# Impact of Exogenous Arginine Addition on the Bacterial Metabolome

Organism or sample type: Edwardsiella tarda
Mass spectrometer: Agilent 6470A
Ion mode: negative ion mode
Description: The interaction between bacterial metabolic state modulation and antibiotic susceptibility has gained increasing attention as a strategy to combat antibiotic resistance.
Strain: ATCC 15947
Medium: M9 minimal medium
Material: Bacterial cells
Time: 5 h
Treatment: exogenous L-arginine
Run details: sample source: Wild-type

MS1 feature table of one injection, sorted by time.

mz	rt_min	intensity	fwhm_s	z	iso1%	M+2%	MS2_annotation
358.994	6.39	7.0e6	35	-	-	-
227.128	6.39	5.5e6	4	-	-	-	C12H19O4-
435.957	6.41	2.7e7	5	1	7	8
289.105	6.41	6.1e6	4	-	-	-
377.004	6.41	4.2e6	30	-	-	-
221.118	6.41	4.1e6	4	-	-	-
483.008	6.41	3.4e6	41	-	-	-
269.139	6.41	3.3e6	5	-	-	-
463.283	6.42	4.5e7	38	-	-	-	C23H44O7P-
531.270	6.42	5.4e6	38	-	-	-
487.020	6.42	4.0e6	35	-	-	-
314.988	6.42	4.0e6	11	-	-	-
421.011	6.42	3.7e6	41	-	-	-
440.998	6.42	3.3e6	42	-	-	-
426.145	6.43	7.4e6	4	1	18	-	C17H24N5O6S-
248.097	6.43	4.1e6	4	-	-	-
253.144	6.44	1.5e7	4	1	15	-
209.154	6.44	1.4e7	4	1	14	-
321.131	6.44	8.3e6	4	1	16	-	C15H22NaO6-
211.133	6.44	5.4e6	4	-	-	-
473.004	6.44	3.2e6	38	-	-	-
318.982	6.44	3.2e6	32	-	-	-
374.245	6.44	1.6e8	4	1	25	3
420.251	6.44	6.3e7	4	1	25	4
207.102	6.48	1.3e7	4	1	12	-
193.086	6.48	1.2e7	4	1	12	-
251.092	6.48	5.0e6	4	-	-	-
341.985	6.48	4.2e6	4	-	-	-
229.144	6.51	1.3e7	4	1	14	-
251.126	6.51	4.5e6	4	-	-	-
484.268	6.55	1.1e7	4	1	28	-
213.149	6.58	4.1e6	5	-	-	-
248.097	6.62	9.2e6	4	1	10	-	C11H14N5S-
309.170	6.67	8.6e6	4	1	17	-
455.241	6.67	5.9e6	8	-	-	-
361.163	6.72	6.6e6	4	1	18	-
236.105	6.72	6.5e6	4	1	14	-
221.154	6.72	4.2e6	4	-	-	-
293.176	6.73	1.7e7	4	1	18	-
239.128	6.73	7.1e6	4	1	14	-	C13H19O4-
187.133	6.73	5.3e6	4	-	-	-
195.138	6.73	4.8e6	4	-	-	-
243.160	6.78	8.8e6	4	1	14	-
265.142	6.78	3.6e6	4	-	-	-
263.165	6.83	8.3e6	4	1	17	-	C16H23O3-
227.165	6.84	3.1e6	5	-	-	-
464.242	6.85	1.6e7	5	1	24	-
174.955	6.86	1.8e7	137	-	-	-
270.207	6.86	3.6e6	4	-	-	-
466.257	6.94	2.6e7	5	1	23	4
534.245	6.94	4.1e6	5	1	26	-
285.126	6.97	2.8e7	6	1	16	2
435.215	6.97	5.2e6	10	-	-	-
353.113	6.97	3.6e6	5	1	17	-
112.984	6.98	7.7e7	96	-	-	-
248.960	6.98	2.2e7	130	-	-	-
194.082	7.00	3.5e7	4	1	11	-	C10H12NO3-
283.191	7.01	5.1e6	4	1	18	-
287.223	7.04	9.3e6	4	1	17	-
437.231	7.06	7.3e6	12	1	24	-
213.149	7.11	3.8e6	4	1	14	-
180.972	7.12	1.5e7	134	-	-	-
242.943	7.12	6.1e6	133	-	-	-
468.273	7.18	4.9e6	4	1	25	-
599.258	7.21	3.8e6	17	-	-	-
295.264	7.21	3.8e6	19	1	22	-
463.284	7.22	1.1e8	19	1	28	5	C23H44O7P-
466.257	7.22	2.4e7	5	1	22	-	C21H41NO8P-
531.270	7.22	1.4e7	19	1	28	6
352.225	7.22	4.6e6	4	1	17	-
269.131	7.22	4.2e6	5	1	16	-
534.244	7.22	3.9e6	5	1	27	-
266.103	7.26	1.1e7	4	1	14	-
233.154	7.31	1.1e7	4	1	16	-
112.985	7.39	6.6e7	2	-	-	-
144.922	7.42	4.1e6	86	-	-	-
384.935	7.43	9.5e6	110	-	-	-
396.215	7.45	1.3e7	4	1	18	3
452.922	7.46	5.6e6	109	1	9	-
520.910	7.46	3.4e6	109	1	12	-
310.931	7.51	4.4e6	122	-	-	-
378.918	7.51	3.9e6	111	-	-	-
316.948	7.54	1.8e7	114	-	-	-
112.985	7.58	7.3e7	8	-	-	-
484.232	7.59	2.2e7	5	1	21	4
396.216	7.62	2.9e7	4	1	20	3
464.203	7.62	4.9e6	4	1	21	-
112.985	7.66	6.6e7	2	-	-	-
221.154	7.68	6.1e6	4	1	17	-
422.232	7.70	7.5e7	4	1	25	3
490.219	7.70	1.5e7	4	1	21	4
225.185	7.70	6.2e6	4	1	15	-
558.206	7.70	3.9e6	4	1	25	-
115.920	7.74	3.7e7	130	-	-	-
130.943	7.74	3.0e7	129	-	-	-
112.984	7.82	6.8e7	12	-	-	-
271.228	7.82	3.8e6	7	1	17	-
453.226	7.83	5.1e6	5	1	22	-	C20H38O9P-
130.943	7.87	3.0e7	18	-	-	-
422.232	7.88	1.5e8	4	1	24	4
490.219	7.88	2.6e7	4	1	21	4
558.206	7.88	6.4e6	5	1	28	6
225.185	7.88	4.8e6	5	1	14	-
626.194	7.88	3.5e6	5	1	24	-
466.257	7.91	2.2e7	4	1	24	4	C21H41NO8P-
250.145	7.93	1.2e7	5	1	15	2
115.919	7.96	3.5e7	19	-	-	-
112.984	7.97	6.6e7	7	-	-	-
249.153	8.00	2.5e7	7	1	14	1
453.226	8.04	6.0e6	5	1	24	4
112.984	8.06	6.4e7	8	-	-	-
586.300	8.11	3.5e6	5	1	29	6
265.148	8.13	1.5e7	6	1	13	4
393.205	8.18	2.0e7	6	1	19	2
100.932	8.24	1.0e7	155	-	-	-
106.062	8.24	4.7e6	2	-	-	-
696.197	8.26	3.4e6	6	1	26	-
424.247	8.27	7.5e8	5	1	20	4
492.235	8.27	7.7e7	5	1	23	4
227.201	8.27	5.4e7	5	1	15	1
560.221	8.27	1.6e7	5	1	22	5
849.502	8.27	1.1e7	3	1	44	13
106.062	8.27	8.9e6	4	-	-	-
524.171	8.27	5.8e6	5	1	33	11
871.484	8.27	5.5e6	4	1	43	13
106.064	8.27	3.4e6	4	-	-	-
482.205	8.27	3.4e6	5	1	22	37
115.919	8.28	3.9e7	19	-	-	-
130.943	8.28	3.6e7	17	-	-	-
100.932	8.28	1.0e7	11	-	-	-
628.209	8.28	8.2e6	6	1	25	-
132.922	8.28	9.7e6	158	-	-	-
436.245	8.31	3.4e6	5	1	24	-
586.299	8.32	6.2e6	5	1	28	7
437.230	8.33	4.0e6	5	1	23	4
612.315	8.34	3.8e6	6	1	34	9	C27H51NO12P-
393.205	8.35	2.0e7	7	1	20	2	C18H34O7P-
130.943	8.37	3.0e7	2	-	-	-
112.986	8.37	3.2e6	3	-	-	-
560.221	8.45	1.3e7	5	1	24	5
132.922	8.45	1.1e7	9	-	-	-
628.209	8.45	6.1e6	5	1	26	6
492.234	8.46	6.7e7	5	1	22	4
424.247	8.47	1.1e9	4	1	20	3
227.201	8.47	2.6e7	5	1	15	2
849.502	8.47	2.1e7	3	1	45	11
106.062	8.47	1.3e7	4	-	-	-
524.171	8.47	7.8e6	5	1	30	9
871.484	8.47	6.9e6	3	1	51	10
106.064	8.47	4.9e6	5	-	-	-
875.518	8.49	1.8e7	3	1	43	13
112.565	8.49	8.2e6	3	-	-	-
897.500	8.49	4.7e6	4	1	48	13
130.943	8.50	4.3e7	12	-	-	-
450.262	8.51	7.1e8	5	1	25	4
253.217	8.51	5.1e7	5	1	17	2
100.932	8.51	1.1e7	3	-	-	-
901.533	8.51	7.3e6	3	1	51	17
550.187	8.51	5.5e6	4	1	25	13
518.249	8.52	4.9e7	5	1	24	5
455.241	8.52	4.0e7	5	1	22	4
586.237	8.52	8.5e6	5	1	26	6
112.566	8.52	8.4e6	3	-	-	-
654.225	8.52	3.8e6	6	1	29	-
112.568	8.52	3.5e6	3	-	-	-
612.315	8.54	8.4e6	5	1	31	8	C27H51NO12P-
112.985	8.60	5.2e7	2	-	-	-
242.943	8.61	4.3e6	10	-	-	-
381.204	8.65	8.4e6	5	1	20	3
112.565	8.68	1.3e7	2	-	-	-
587.240	8.68	3.2e6	7	1	21	-
453.136	8.69	3.8e6	3	-	-	-
447.417	8.69	3.7e6	4	-	-	-
253.217	8.70	3.6e7	4	1	18	1
586.237	8.70	1.2e7	7	-	-	-
450.263	8.71	1.5e9	4	1	21	4
518.250	8.71	7.7e7	6	1	24	4
901.533	8.71	3.0e7	3	1	50	14
112.566	8.71	1.7e7	4	-	-	-
550.187	8.71	8.4e6	4	1	36	11
923.515	8.71	6.7e6	4	1	53	16
112.568	8.71	6.7e6	4	-	-	-
116.920	8.71	5.7e6	57	-	-	-
654.225	8.71	5.5e6	7	-	-	-
438.262	8.71	4.1e6	4	1	26	-
112.816	8.71	3.5e6	4	-	-	-
100.932	8.72	1.4e7	21	-	-	-
455.242	8.78	3.3e7	6	1	23	4
481.258	8.82	9.3e7	7	1	29	5
549.244	8.82	3.9e6	6	1	26	6
112.986	8.85	3.4e6	8	-	-	-
381.204	8.87	7.6e6	7	1	19	3	C17H34O7P-
626.331	8.88	1.0e7	6	1	31	8	C28H53NO12P-
112.984	8.92	5.3e7	27	-	-	-
438.262	8.92	5.4e6	5	1	23	-
395.220	8.94	2.5e8	6	1	21	4	C18H36O7P-
227.201	8.94	2.9e7	6	1	16	1
407.220	8.94	2.5e7	5	1	20	3
463.208	8.94	1.9e7	5	-	-	-	C19H37NaO9P-
505.280	8.94	4.6e6	69	-	-	-
116.069	9.00	5.8e6	3	-	-	-
117.927	9.01	4.0e6	20	-	-	-
1011.570	9.03	3.3e6	17	1	49	19
532.265	9.03	7.6e7	6	1	26	4
600.253	9.03	9.5e6	7	1	27	6
465.320	9.03	3.9e6	5	-	-	-
464.278	9.04	2.1e9	4	1	22	4
267.233	9.04	1.2e8	4	1	19	2
929.565	9.04	3.4e7	3	1	51	14	C44H87N2O14P2-
116.069	9.04	2.3e7	4	-	-	-
132.922	9.04	1.5e7	26	-	-	-
564.202	9.04	1.0e7	4	1	37	10
116.072	9.04	8.5e6	4	-	-	-
461.298	9.04	5.7e6	3	-	-	-
951.546	9.04	5.4e6	4	1	49	17	C44H86N2NaO14P2-
116.320	9.04	5.0e6	4	-	-	-
668.240	9.04	3.9e6	7	1	43	-
117.927	9.06	4.2e6	12	-	-	-
478.293	9.08	1.6e7	4	1	26	5
626.331	9.08	2.9e7	5	1	31	7
481.257	9.09	1.2e8	6	1	27	5
549.243	9.12	3.7e6	5	1	29	-
452.279	9.15	7.4e7	5	1	25	4
520.265	9.15	5.7e6	5	1	24	-
255.232	9.15	4.7e6	5	1	18	-
395.220	9.16	1.8e8	7	1	22	4	C18H36O7P-
407.220	9.16	2.7e7	6	1	20	3	C19H36O7P-
463.207	9.16	1.1e7	6	1	21	4
242.943	9.16	3.4e6	9	-	-	-
132.922	9.19	1.3e7	7	-	-	-
536.298	9.20	4.2e6	6	1	27	-
116.069	9.21	9.0e6	2	-	-	-
532.265	9.23	6.0e7	9	1	26	-
600.253	9.23	7.5e6	9	-	-	-
478.257	9.23	4.5e6	6	1	35	-
668.240	9.23	3.4e6	9	-	-	-
100.932	9.24	1.5e7	2	-	-	-
115.919	9.25	6.3e7	81	-	-	-
130.943	9.25	6.2e7	51	-	-	-
116.927	9.25	4.3e7	84	-	-	-
421.236	9.25	4.8e8	7	-	-	-	C20H38O7P-
423.241	9.25	1.9e7	7	-	-	-
116.072	9.25	1.8e7	6	-	-	-
951.546	9.25	6.8e6	5	-	-	-	C44H86N2NaO14P2-
1394.849	9.25	4.5e6	4	1	80	35
464.278	9.26	3.3e9	5	1	22	4
929.565	9.26	9.4e7	4	1	52	16	C44H87N2O14P2-
253.217	9.26	5.7e7	7	1	17	2
116.069	9.26	3.7e7	5	-	-	-
564.202	9.26	2.4e7	4	1	35	9
886.523	9.26	1.8e7	5	1	47	13
100.932	9.26	1.5e7	3	-	-	-
116.320	9.26	8.1e6	5	-	-	-
422.239	9.27	1.3e8	7	-	-	-
267.233	9.27	6.9e7	5	1	19	2
461.300	9.27	8.8e6	4	-	-	-
105.309	9.27	5.3e6	7	-	-	-
952.549	9.27	3.4e6	5	-	-	-
492.272	9.30	3.2e6	7	-	-	-
116.073	9.31	6.3e6	2	-	-	-
435.209	9.31	5.0e6	7	-	-	-
594.304	9.32	3.4e6	8	1	30	-	C27H49NO11P-
522.283	9.33	3.2e6	5	1	28	-	C24H45NO9P-
546.281	9.34	3.2e6	7	1	30	6
478.293	9.36	4.6e7	8	1	25	5
452.279	9.36	7.1e7	5	1	25	4
520.265	9.36	4.9e6	5	1	23	-
397.241	9.36	3.9e6	5	1	24	-
112.986	9.40	3.4e6	4	-	-	-
421.236	9.48	4.9e8	6	1	21	4	C20H38O7P-
489.223	9.48	2.7e7	7	1	22	4	C21H39NaO9P-
105.309	9.48	5.3e6	6	-	-	-
557.211	9.48	3.4e6	7	1	27	6
478.295	9.57	8.1e7	5	1	29	5
546.281	9.57	5.8e6	5	1	28	5
495.274	9.61	9.6e7	7	1	30	6
563.260	9.61	3.4e6	7	1	27	7
112.985	9.65	5.8e7	2	-	-	-
581.526	9.66	1.4e7	22	1	38	9
594.305	9.66	6.5e6	8	1	32	6	C27H49NO11P-
112.984	9.67	5.9e7	24	-	-	-
130.943	9.71	4.2e7	5	-	-	-
112.985	9.72	5.9e7	4	-	-	-
112.985	9.76	6.2e7	4	-	-	-
452.278	9.76	6.6e6	7	1	24	4
492.273	9.76	5.0e6	8	1	26	4
483.273	9.79	8.7e6	7	1	25	4
130.943	9.84	4.5e7	9	-	-	-
116.927	9.84	3.0e7	4	-	-	-
375.275	9.88	7.3e6	4	1	23	4
506.288	9.88	4.5e6	8	1	25	5
492.311	9.90	8.3e7	5	1	30	5
560.297	9.90	7.9e6	5	1	26	6
130.943	9.91	5.1e7	7	-	-	-
295.264	9.91	5.4e6	4	1	21	-
495.274	9.95	1.0e8	8	1	30	6
563.260	9.95	4.7e6	6	1	28	6
112.985	9.98	6.5e7	2	-	-	-
578.310	9.99	3.5e6	8	1	31	6	C27H49NO10P-
112.984	10.02	7.2e7	4	-	-	-
115.919	10.02	5.6e7	11	-	-	-
116.927	10.02	3.2e7	11	-	-	-
108.813	10.07	5.7e6	3	-	-	-
492.274	10.09	1.3e7	6	1	25	4
509.287	10.09	8.1e6	6	1	28	7
483.272	10.10	7.9e6	6	1	26	5	LPG 16:0, C22H45O9P [M-H]-
571.226	10.11	8.8e6	10	1	27	6
116.919	10.11	7.9e6	5	-	-	-
435.252	10.12	7.1e8	8	1	23	4	C21H40O7P-
492.310	10.12	2.0e8	5	1	31	5
267.233	10.12	7.3e7	8	1	19	1
503.239	10.12	5.2e7	9	1	24	5
560.297	10.12	1.6e7	5	1	25	6
108.813	10.12	8.0e6	6	-	-	-
639.214	10.12	5.2e6	10	1	26	6
295.263	10.12	4.1e6	4	1	21	-
108.815	10.12	3.6e6	6	-	-	-
130.943	10.13	5.9e7	20	-	-	-
506.288	10.19	5.0e6	12	1	24	4
491.239	10.34	3.9e6	7	1	23	6
423.253	10.35	4.6e7	7	1	22	4
108.813	10.38	6.1e6	4	-	-	-
115.919	10.40	6.7e7	30	-	-	-
435.252	10.41	5.7e8	8	1	22	4	C21H40O7P-
639.214	10.41	6.3e6	11	1	26	6
503.239	10.42	4.9e7	9	1	24	5
108.813	10.42	6.5e6	6	-	-	-
255.232	10.42	5.3e6	11	-	-	-
108.815	10.42	3.2e6	7	-	-	-
512.289	10.44	3.7e7	45	2	57	-
1025.587	10.44	1.2e7	54	1	57	21
571.226	10.44	1.1e7	10	1	25	7
323.220	10.44	4.2e6	5	1	18	-	C17H32NaO4-
130.943	10.44	6.3e7	14	-	-	-
509.288	10.51	5.9e6	10	1	24	5
633.450	10.51	5.1e6	40	1	38	-	C34H66O8P-
130.943	10.56	5.8e7	12	-	-	-
112.985	10.60	8.4e7	4	-	-	-
165.040	10.61	3.5e6	11	-	-	-
112.984	10.65	8.7e7	26	-	-	-
423.252	10.67	2.1e7	10	1	20	3
112.985	10.72	9.2e7	5	-	-	-
403.306	10.73	7.4e6	5	1	25	4
492.273	10.76	3.3e6	36	1	17	-
449.268	10.78	2.7e7	10	1	22	4	C22H42O7P-
517.254	10.78	3.4e6	10	1	25	6	C23H43NaO9P-
112.985	10.87	8.6e7	2	-	-	-
130.943	10.89	5.6e7	4	-	-	-
519.296	10.90	9.2e6	49	1	21	-
112.985	10.91	9.5e7	2	-	-	-
112.985	10.93	9.5e7	14	-	-	-
519.798	10.95	5.3e6	50	1	10	-
115.920	10.96	6.8e7	7	-	-	-
115.920	11.01	7.5e7	6	-	-	-
130.943	11.01	6.0e7	6	-	-	-
112.985	11.07	9.4e7	2	-	-	-
115.920	11.08	7.8e7	3	-	-	-
473.282	11.08	1.1e7	10	1	31	5	C28H42O4P-
248.961	11.09	3.6e7	77	1	5	-
316.948	11.10	3.6e7	73	-	-	-
452.923	11.10	1.8e7	67	-	-	-
520.910	11.10	1.4e7	66	-	-	-
588.898	11.10	1.0e7	57	1	11	-
656.885	11.10	5.5e6	51	-	-	-
609.557	11.10	5.5e6	13	1	40	11
724.873	11.10	3.3e6	49	1	15	-
115.920	11.11	7.4e7	3	-	-	-
695.504	11.11	4.9e6	14	1	56	16
116.927	11.12	4.2e7	67	-	-	-
517.254	11.12	3.5e6	10	1	28	7	C23H43NaO9P-
130.943	11.14	6.2e7	5	-	-	-
449.267	11.15	2.4e7	10	1	23	4	C22H42O7P-
112.984	11.16	9.7e7	5	1	3	-
180.972	11.16	2.1e7	78	-	-	-
112.985	11.20	9.5e7	2	-	-	-
384.935	11.20	2.4e7	58	-	-	-
130.943	11.22	6.5e7	2	-	-	-
115.920	11.24	7.9e7	6	-	-	-
112.985	11.25	9.6e7	7	-	-	-
130.943	11.25	6.7e7	4	-	-	-
306.919	11.26	3.6e6	56	-	-	-
351.251	11.29	3.4e6	4	1	23	-
283.264	11.30	6.6e6	5	1	19	-
112.985	11.34	8.2e7	2	-	-	-
523.304	11.36	5.5e6	10	1	30	6
362.941	11.37	4.2e6	18	1	20	15
294.953	11.37	3.4e6	22	1	17	14
446.905	11.42	9.8e6	17	1	9	-
514.893	11.42	7.4e6	14	1	10	4
582.881	11.42	4.4e6	13	-	-	-
226.965	11.43	4.3e6	38	-	-	-
378.918	11.47	1.9e7	25	1	7	3
310.931	11.48	2.4e7	35	1	6	2
576.864	11.48	6.4e6	21	1	11	-
644.851	11.48	3.7e6	16	-	-	-
440.889	11.57	1.8e7	30	-	-	-
508.876	11.57	1.0e7	28	1	9	-
638.834	11.57	4.7e6	24	1	16	-
506.288	11.57	3.7e6	57	2	55	-
403.555	11.58	4.7e6	27	2	30	-
570.847	11.63	7.6e6	25	-	-	-
161.947	11.63	3.5e6	22	-	-	-
288.936	11.67	6.9e6	31	-	-	-
502.859	11.68	8.4e6	28	1	10	-
492.273	11.72	3.1e6	19	2	50	-
512.289	11.73	2.4e7	20	2	53	-
174.952	11.76	3.9e6	12	-	-	-
673.482	11.83	3.5e6	18	-	-	-	C37H71O8P [M-H]-
523.304	11.84	7.3e6	8	1	29	7	LPG 19:1, C25H49O9P [M-H]-
174.959	11.90	9.6e6	29	-	-	-
